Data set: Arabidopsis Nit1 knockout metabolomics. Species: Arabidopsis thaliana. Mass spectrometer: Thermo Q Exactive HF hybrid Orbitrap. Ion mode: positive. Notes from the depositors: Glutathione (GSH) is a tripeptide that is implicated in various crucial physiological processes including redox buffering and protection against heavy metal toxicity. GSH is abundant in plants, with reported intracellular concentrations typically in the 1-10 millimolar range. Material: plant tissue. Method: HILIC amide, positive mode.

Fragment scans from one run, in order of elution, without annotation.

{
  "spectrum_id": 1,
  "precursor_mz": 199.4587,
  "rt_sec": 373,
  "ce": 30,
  "m_z": [101.0792, 115.0950, 100.0757, 155.0370, 71.0687],
  "I": [100.0, 49.1, 24.3, 12.8, 9.0]
}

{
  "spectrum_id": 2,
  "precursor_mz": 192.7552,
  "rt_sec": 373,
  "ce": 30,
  "m_z": [161.0595, 161.0449, 107.0991],
  "I": [100.0, 27.4, 26.3]
}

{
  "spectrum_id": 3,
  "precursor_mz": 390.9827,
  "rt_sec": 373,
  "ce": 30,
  "m_z": [196.0640],
  "I": [100.0]
}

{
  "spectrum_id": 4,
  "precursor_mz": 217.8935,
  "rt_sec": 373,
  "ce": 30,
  "m_z": [114.0910],
  "I": [100.0]
}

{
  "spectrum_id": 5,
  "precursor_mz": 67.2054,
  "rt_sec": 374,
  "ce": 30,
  "m_z": [55.8995, 57.4325],
  "I": [100.0, 98.2]
}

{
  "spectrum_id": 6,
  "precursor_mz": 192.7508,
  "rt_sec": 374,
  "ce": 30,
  "m_z": [161.0596, 155.8957, 137.0599],
  "I": [100.0, 73.4, 69.6]
}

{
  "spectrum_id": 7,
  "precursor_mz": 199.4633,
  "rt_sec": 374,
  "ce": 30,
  "m_z": [101.0792, 115.0949, 100.0758, 155.0368, 110.0077, 71.0683],
  "I": [100.0, 43.2, 26.5, 13.5, 9.9, 6.9]
}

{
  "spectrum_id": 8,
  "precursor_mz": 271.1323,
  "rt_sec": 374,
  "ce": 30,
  "m_z": [76.0758, 58.0655, 196.0640],
  "I": [100.0, 10.6, 5.2]
}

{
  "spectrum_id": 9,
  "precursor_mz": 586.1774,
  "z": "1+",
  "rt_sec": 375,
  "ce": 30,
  "m_z": [196.0640, 391.1205],
  "I": [100.0, 6.8]
}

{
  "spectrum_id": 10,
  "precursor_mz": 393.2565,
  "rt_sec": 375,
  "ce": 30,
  "m_z": [196.0641, 198.0593, 197.0673],
  "I": [100.0, 78.4, 10.3]
}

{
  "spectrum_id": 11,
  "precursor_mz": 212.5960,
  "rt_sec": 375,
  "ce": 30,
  "m_z": [196.0643, 96.2753, 161.6648, 52.4487, 121.3610, 59.7920, 72.2969, 59.2927],
  "I": [100.0, 10.6, 10.5, 10.4, 10.3, 9.3, 9.3, 9.2]
}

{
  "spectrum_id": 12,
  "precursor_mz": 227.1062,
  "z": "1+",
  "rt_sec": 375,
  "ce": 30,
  "m_z": [196.0640],
  "I": [100.0]
}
